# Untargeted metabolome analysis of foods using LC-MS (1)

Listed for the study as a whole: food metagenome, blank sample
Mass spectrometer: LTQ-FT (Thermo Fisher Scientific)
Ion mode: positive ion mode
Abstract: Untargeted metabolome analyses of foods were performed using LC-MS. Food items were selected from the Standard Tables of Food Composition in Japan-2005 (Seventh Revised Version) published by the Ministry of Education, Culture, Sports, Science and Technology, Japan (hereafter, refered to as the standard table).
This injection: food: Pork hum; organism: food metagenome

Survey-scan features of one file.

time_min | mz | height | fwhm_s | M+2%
67.77 | 1041.573 | 3.7e4 | 18 | -
67.77 | 846.066 | 3.2e4 | 28 | -
67.77 | 592.425 | 3.0e4 | 21 | -
67.77 | 915.794 | 2.8e4 | 26 | -
67.77 | 912.323 | 2.7e4 | 23 | -
67.77 | 184.089 | 1.8e4 | 89 | -
67.81 | 935.495 | 1.2e5 | 32 | -
67.81 | 749.444 | 7.1e4 | 30 | -
67.81 | 962.489 | 4.4e4 | 26 | -
67.81 | 912.005 | 2.2e4 | 21 | -
67.88 | 497.379 | 3.7e4 | 47 | -
67.94 | 928.517 | 1.1e5 | 39 | -
67.94 | 765.439 | 5.2e4 | 11 | -
67.94 | 986.539 | 3.9e4 | 35 | -
67.97 | 595.288 | 9.7e4 | 20 | -
67.97 | 603.426 | 9.0e4 | 19 | -
67.97 | 761.445 | 4.2e4 | 15 | -
67.97 | 444.307 | 1.6e4 | 15 | -
68.00 | 615.389 | 1.5e5 | 21 | -
68.00 | 313.237 | 8.5e4 | 23 | -
68.00 | 429.368 | 3.5e4 | 20 | -
68.03 | 577.276 | 4.1e4 | 15 | -
68.03 | 498.392 | 1.4e4 | 8 | -
68.03 | 457.369 | 1.4e4 | 15 | -
68.06 | 597.378 | 4.7e4 | 20 | -
68.06 | 439.356 | 4.2e4 | 23 | -
68.06 | 1087.563 | 1.8e4 | 13 | -
68.06 | 426.295 | 1.5e4 | 17 | -
68.10 | 923.499 | 4.7e4 | 17 | -
68.10 | 811.446 | 4.1e4 | 17 | -
68.10 | 784.483 | 3.0e4 | 30 | -
68.16 | 927.498 | 1.2e5 | 46 | -
68.16 | 964.505 | 1.7e4 | 10 | -
68.19 | 377.199 | 1.6e4 | 21 | -
68.22 | 1001.534 | 3.5e4 | 21 | -
68.22 | 425.377 | 1.6e4 | 16 | -
68.22 | 814.557 | 1.4e4 | 30 | -
68.26 | 705.420 | 2.4e4 | 14 | -
68.26 | 687.412 | 1.6e4 | 12 | -
68.31 | 957.501 | 4.8e4 | 20 | -
